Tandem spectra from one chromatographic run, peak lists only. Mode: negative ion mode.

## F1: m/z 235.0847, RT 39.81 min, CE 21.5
{90.932, 0.398}; {102.932, 0.311}; {103.919, 0.590}; {145.016, 1.000}; {146.958, 0.609}; {178.040, 0.310}

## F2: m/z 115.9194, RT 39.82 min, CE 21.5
{70.794, 0.023}; {99.924, 0.122}; {115.919, 1.000}

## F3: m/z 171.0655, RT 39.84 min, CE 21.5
{50.030, 0.126}; {109.065, 0.124}; {127.075, 1.000}; {171.065, 0.482}

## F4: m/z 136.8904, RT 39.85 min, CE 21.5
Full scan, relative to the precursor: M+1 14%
{89.017, 0.014}; {93.033, 0.071}; {136.891, 1.000}

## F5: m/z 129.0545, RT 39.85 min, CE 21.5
{84.937, 0.450}; {84.984, 1.000}; {85.028, 0.481}; {95.059, 0.271}; {97.930, 0.260}; {99.924, 0.819}; {127.017, 0.259}

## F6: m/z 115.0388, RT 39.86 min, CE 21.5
{68.994, 0.039}; {97.930, 0.108}; {99.924, 1.000}

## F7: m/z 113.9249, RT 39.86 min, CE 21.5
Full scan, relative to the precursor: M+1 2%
{68.994, 0.108}; {69.998, 0.096}; {82.112, 0.008}; {97.930, 0.121}; {113.925, 1.000}

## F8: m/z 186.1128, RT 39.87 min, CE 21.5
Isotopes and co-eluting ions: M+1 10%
{71.062, 0.191}; {74.028, 0.035}; {83.084, 0.036}; {99.924, 0.061}; {125.096, 0.637}; {142.122, 0.037}; {142.897, 0.189}; {158.892, 0.277}; {186.113, 1.000}

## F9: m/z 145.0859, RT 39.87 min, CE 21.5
{71.009, 0.054}; {83.049, 0.024}; {99.925, 0.075}; {100.932, 0.713}; {101.932, 0.081}; {115.919, 1.000}; {116.919, 0.120}; {116.927, 0.049}

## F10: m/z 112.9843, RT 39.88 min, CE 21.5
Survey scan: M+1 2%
{68.994, 1.000}; {112.984, 0.103}

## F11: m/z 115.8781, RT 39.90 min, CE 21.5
{70.610, 0.129}; {99.924, 1.000}

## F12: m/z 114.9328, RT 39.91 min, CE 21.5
{68.994, 0.046}; {97.930, 0.093}; {99.924, 0.770}; {114.933, 1.000}

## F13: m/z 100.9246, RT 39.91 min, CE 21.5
{71.057, 0.015}; {71.061, 0.041}; {83.929, 0.014}; {100.925, 1.000}

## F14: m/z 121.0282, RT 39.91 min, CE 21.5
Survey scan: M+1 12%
{58.988, 0.031}; {87.933, 0.036}; {94.028, 0.059}; {110.926, 0.033}; {121.028, 1.000}

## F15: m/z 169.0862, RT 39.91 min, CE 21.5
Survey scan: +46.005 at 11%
{72.008, 0.048}; {125.060, 0.080}; {125.096, 1.000}; {169.086, 0.455}

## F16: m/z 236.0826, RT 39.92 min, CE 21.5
{57.025, 0.093}; {91.930, 0.219}; {103.919, 0.427}; {139.172, 0.120}; {145.929, 0.188}; {174.009, 0.317}; {176.024, 0.836}; {178.040, 1.000}; {190.928, 0.137}; {205.798, 0.105}; {236.083, 0.275}

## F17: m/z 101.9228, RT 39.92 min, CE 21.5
{99.924, 1.000}; {101.923, 0.403}

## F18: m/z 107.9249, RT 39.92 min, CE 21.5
{57.674, 0.282}; {71.167, 0.922}; {71.171, 0.898}; {71.175, 0.636}; {73.446, 0.302}; {90.922, 1.000}; {107.925, 0.935}

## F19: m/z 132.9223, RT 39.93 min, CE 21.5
{100.932, 0.086}; {115.919, 1.000}; {116.919, 0.038}; {132.922, 0.204}

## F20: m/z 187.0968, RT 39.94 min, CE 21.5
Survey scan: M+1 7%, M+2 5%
{50.002, 0.015}; {59.012, 0.022}; {98.938, 0.024}; {99.924, 0.041}; {113.925, 0.053}; {115.919, 0.043}; {116.133, 0.019}; {119.088, 0.021}; {125.096, 0.481}; {126.098, 0.027}; {142.897, 0.128}; {143.070, 0.027}; {143.898, 0.130}; {158.892, 0.162}; {159.893, 0.230}; {187.097, 1.000}

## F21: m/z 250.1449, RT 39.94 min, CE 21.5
{77.924, 0.038}; {103.919, 0.086}; {136.900, 0.033}; {204.979, 0.082}; {250.145, 1.000}

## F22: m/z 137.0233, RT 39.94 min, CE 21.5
{69.071, 0.204}; {93.033, 0.969}; {114.872, 0.181}; {137.024, 1.000}

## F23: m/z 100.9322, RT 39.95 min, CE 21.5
{99.924, 0.296}; {100.925, 0.300}; {100.932, 1.000}; {100.965, 0.006}

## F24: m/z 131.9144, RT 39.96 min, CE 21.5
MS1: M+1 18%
{70.270, 0.058}; {99.924, 0.080}; {100.932, 0.057}; {115.919, 1.000}

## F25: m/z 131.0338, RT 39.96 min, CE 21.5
{77.895, 0.040}; {85.064, 0.059}; {87.044, 0.259}; {99.924, 0.318}; {113.925, 1.000}; {131.034, 0.125}

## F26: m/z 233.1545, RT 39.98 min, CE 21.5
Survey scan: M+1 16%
{70.956, 0.018}; {70.961, 0.046}; {82.019, 0.010}; {188.941, 0.014}; {233.154, 1.000}

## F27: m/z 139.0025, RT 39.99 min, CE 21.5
{91.083, 0.392}; {111.007, 0.601}; {139.002, 1.000}

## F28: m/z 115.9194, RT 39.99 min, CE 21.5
{70.883, 0.016}; {99.924, 0.097}; {115.919, 1.000}

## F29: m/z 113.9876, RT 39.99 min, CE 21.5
{68.994, 1.000}; {69.998, 0.796}; {92.935, 0.073}; {97.930, 0.948}; {113.987, 0.175}

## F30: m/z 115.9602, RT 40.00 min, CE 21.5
{99.924, 1.000}

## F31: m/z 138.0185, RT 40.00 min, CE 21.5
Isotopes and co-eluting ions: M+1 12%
{62.723, 0.061}; {70.825, 0.135}; {70.829, 0.227}; {73.176, 0.052}; {108.020, 0.127}; {134.653, 0.059}; {138.018, 1.000}

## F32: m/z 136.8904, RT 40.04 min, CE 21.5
{66.041, 0.023}; {79.088, 0.025}; {93.033, 0.092}; {136.891, 1.000}

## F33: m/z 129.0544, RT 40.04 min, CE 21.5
{84.984, 0.624}; {85.028, 0.481}; {99.924, 1.000}; {129.055, 0.338}

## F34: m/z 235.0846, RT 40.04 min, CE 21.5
{53.070, 0.231}; {90.932, 0.365}; {103.919, 0.608}; {145.016, 1.000}; {146.958, 0.485}; {178.041, 0.293}; {199.850, 0.301}

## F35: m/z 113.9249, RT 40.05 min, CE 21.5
{68.994, 0.101}; {69.998, 0.085}; {97.930, 0.116}; {113.925, 1.000}

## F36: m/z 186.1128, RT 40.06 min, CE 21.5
{70.077, 0.058}; {70.081, 0.309}; {99.924, 0.049}; {113.957, 0.037}; {125.096, 0.608}; {135.083, 0.036}; {142.897, 0.135}; {158.892, 0.202}; {169.084, 0.039}; {186.113, 1.000}

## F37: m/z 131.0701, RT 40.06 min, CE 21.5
{85.064, 0.089}; {87.044, 0.195}; {98.938, 0.061}; {99.924, 0.534}; {100.984, 0.049}; {113.925, 1.000}; {131.070, 0.079}

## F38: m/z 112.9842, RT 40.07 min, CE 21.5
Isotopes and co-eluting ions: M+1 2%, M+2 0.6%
{68.994, 1.000}; {112.984, 0.104}

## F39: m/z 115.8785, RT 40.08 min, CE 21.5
{70.574, 0.136}; {99.924, 1.000}

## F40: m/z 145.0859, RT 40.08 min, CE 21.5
{70.901, 0.028}; {70.905, 0.033}; {83.049, 0.020}; {99.924, 0.074}; {100.932, 0.739}; {101.932, 0.094}; {115.919, 1.000}; {116.919, 0.108}; {116.927, 0.042}

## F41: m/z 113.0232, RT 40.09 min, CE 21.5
{68.994, 1.000}

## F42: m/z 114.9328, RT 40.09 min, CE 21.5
{68.994, 0.035}; {97.930, 0.084}; {99.924, 0.769}; {114.933, 1.000}

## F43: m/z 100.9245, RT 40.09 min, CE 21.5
{71.060, 0.043}; {83.929, 0.017}; {100.925, 1.000}

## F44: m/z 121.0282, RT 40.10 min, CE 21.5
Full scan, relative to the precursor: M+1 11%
{94.028, 0.037}; {95.004, 0.033}; {100.924, 0.041}; {121.028, 1.000}

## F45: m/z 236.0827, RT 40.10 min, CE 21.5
{52.074, 0.126}; {91.930, 0.209}; {103.919, 0.431}; {107.925, 0.151}; {145.930, 0.214}; {174.008, 0.242}; {176.025, 0.694}; {178.040, 1.000}; {187.162, 0.138}; {194.031, 0.131}; {201.175, 0.110}; {236.084, 0.157}

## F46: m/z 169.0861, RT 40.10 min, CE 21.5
{71.049, 0.075}; {125.059, 0.067}; {125.096, 1.000}; {169.086, 0.374}

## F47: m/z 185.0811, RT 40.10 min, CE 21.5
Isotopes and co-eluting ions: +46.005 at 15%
{52.067, 0.074}; {123.080, 0.122}; {125.096, 0.088}; {139.888, 0.093}; {140.899, 0.770}; {141.091, 0.542}; {156.894, 1.000}; {185.081, 0.428}

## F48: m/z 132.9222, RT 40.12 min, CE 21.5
{100.932, 0.088}; {115.919, 1.000}; {116.920, 0.043}; {132.922, 0.186}

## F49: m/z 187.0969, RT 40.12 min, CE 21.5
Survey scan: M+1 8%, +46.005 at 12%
{81.935, 0.017}; {99.924, 0.031}; {113.925, 0.054}; {115.919, 0.051}; {125.096, 0.485}; {126.100, 0.030}; {142.897, 0.090}; {143.898, 0.124}; {158.892, 0.191}; {159.893, 0.176}; {187.097, 1.000}

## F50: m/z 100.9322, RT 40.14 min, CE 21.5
{99.924, 0.331}; {100.925, 0.335}; {100.932, 1.000}; {100.965, 0.005}

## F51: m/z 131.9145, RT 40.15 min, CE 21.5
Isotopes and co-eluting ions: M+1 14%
{99.924, 0.085}; {100.932, 0.056}; {115.919, 1.000}

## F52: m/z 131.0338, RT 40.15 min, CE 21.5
{85.064, 0.089}; {87.044, 0.260}; {98.938, 0.093}; {99.924, 0.458}; {113.925, 1.000}; {131.033, 0.114}

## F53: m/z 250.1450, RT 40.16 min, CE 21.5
{80.107, 0.033}; {84.925, 0.033}; {103.919, 0.052}; {169.139, 0.037}; {188.952, 0.034}; {204.981, 0.042}; {250.145, 1.000}

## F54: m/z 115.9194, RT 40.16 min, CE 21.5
{70.583, 0.020}; {99.924, 0.111}; {115.919, 1.000}

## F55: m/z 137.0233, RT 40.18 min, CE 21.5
{82.989, 0.153}; {93.033, 0.605}; {137.023, 1.000}

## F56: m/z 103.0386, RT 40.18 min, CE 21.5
{50.049, 0.101}; {57.033, 0.647}; {99.924, 0.304}; {100.925, 1.000}; {103.039, 0.376}

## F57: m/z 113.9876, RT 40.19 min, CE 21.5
{68.994, 0.802}; {69.998, 0.744}; {97.930, 1.000}; {113.987, 0.147}

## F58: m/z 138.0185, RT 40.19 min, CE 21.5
{70.990, 0.149}; {70.994, 0.134}; {73.991, 0.054}; {95.931, 0.048}; {100.896, 0.055}; {108.020, 0.076}; {111.008, 0.067}; {138.018, 1.000}

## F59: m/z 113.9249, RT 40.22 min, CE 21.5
{68.994, 0.118}; {69.998, 0.092}; {76.881, 0.008}; {97.930, 0.086}; {101.063, 0.009}; {113.925, 1.000}

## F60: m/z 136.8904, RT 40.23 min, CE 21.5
{54.934, 0.025}; {62.891, 0.023}; {93.033, 0.118}; {136.891, 1.000}

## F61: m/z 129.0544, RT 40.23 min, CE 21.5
{56.084, 0.233}; {84.984, 0.624}; {85.028, 0.780}; {99.924, 1.000}; {101.023, 0.310}; {129.054, 0.304}

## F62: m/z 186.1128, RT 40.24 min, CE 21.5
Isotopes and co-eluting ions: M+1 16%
{66.013, 0.027}; {82.964, 0.036}; {99.924, 0.043}; {125.096, 0.575}; {142.093, 0.044}; {142.897, 0.128}; {158.892, 0.135}; {176.829, 0.036}; {186.113, 1.000}

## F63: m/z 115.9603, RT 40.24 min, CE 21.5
{70.991, 0.098}; {99.924, 1.000}

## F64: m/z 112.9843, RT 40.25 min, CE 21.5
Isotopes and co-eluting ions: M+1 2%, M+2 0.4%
{68.994, 1.000}; {112.984, 0.098}

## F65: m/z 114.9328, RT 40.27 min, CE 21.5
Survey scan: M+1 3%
{68.994, 0.045}; {97.930, 0.082}; {99.924, 0.794}; {114.933, 1.000}

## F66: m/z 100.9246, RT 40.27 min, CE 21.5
{71.058, 0.036}; {83.929, 0.015}; {100.925, 1.000}

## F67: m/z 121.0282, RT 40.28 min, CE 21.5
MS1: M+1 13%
{70.862, 0.194}; {121.028, 1.000}

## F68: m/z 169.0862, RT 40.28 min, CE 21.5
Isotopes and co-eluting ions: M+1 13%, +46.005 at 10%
{71.049, 0.094}; {86.030, 0.046}; {97.064, 0.057}; {125.059, 0.109}; {125.096, 1.000}; {169.086, 0.410}

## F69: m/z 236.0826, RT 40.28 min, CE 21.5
{54.969, 0.128}; {77.045, 0.128}; {91.930, 0.201}; {103.919, 0.544}; {146.938, 0.158}; {174.009, 0.271}; {176.024, 0.996}; {178.040, 1.000}; {190.927, 0.177}; {224.269, 0.126}; {236.083, 0.206}

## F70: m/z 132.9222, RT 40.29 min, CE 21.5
{100.932, 0.083}; {115.919, 1.000}; {116.919, 0.036}; {132.922, 0.205}

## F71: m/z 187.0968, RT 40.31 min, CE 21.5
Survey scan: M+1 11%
{53.957, 0.020}; {58.993, 0.019}; {99.924, 0.033}; {113.925, 0.039}; {125.096, 0.462}; {126.099, 0.028}; {142.897, 0.077}; {143.898, 0.116}; {158.892, 0.139}; {159.893, 0.151}; {187.097, 1.000}

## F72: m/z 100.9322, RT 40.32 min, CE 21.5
{99.924, 0.325}; {100.902, 0.005}; {100.925, 0.317}; {100.932, 1.000}

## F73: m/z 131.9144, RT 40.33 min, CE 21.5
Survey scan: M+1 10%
{99.924, 0.085}; {100.932, 0.063}; {115.919, 1.000}

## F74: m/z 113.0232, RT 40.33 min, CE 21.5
{68.994, 1.000}

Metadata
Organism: Solanum lycopersicum
Mass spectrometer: Thermo Q Exactive Plus Orbitrap
Preparation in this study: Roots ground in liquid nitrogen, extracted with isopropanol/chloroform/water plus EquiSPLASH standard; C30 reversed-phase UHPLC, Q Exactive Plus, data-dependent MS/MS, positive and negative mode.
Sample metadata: treatment: hypoxia (48 h waterlogging); strain: Moneymaker; material: roots; method: C30 reversed phase, negative mode; extract: isopropanol/chloroform/methanol lipid extraction
Dataset: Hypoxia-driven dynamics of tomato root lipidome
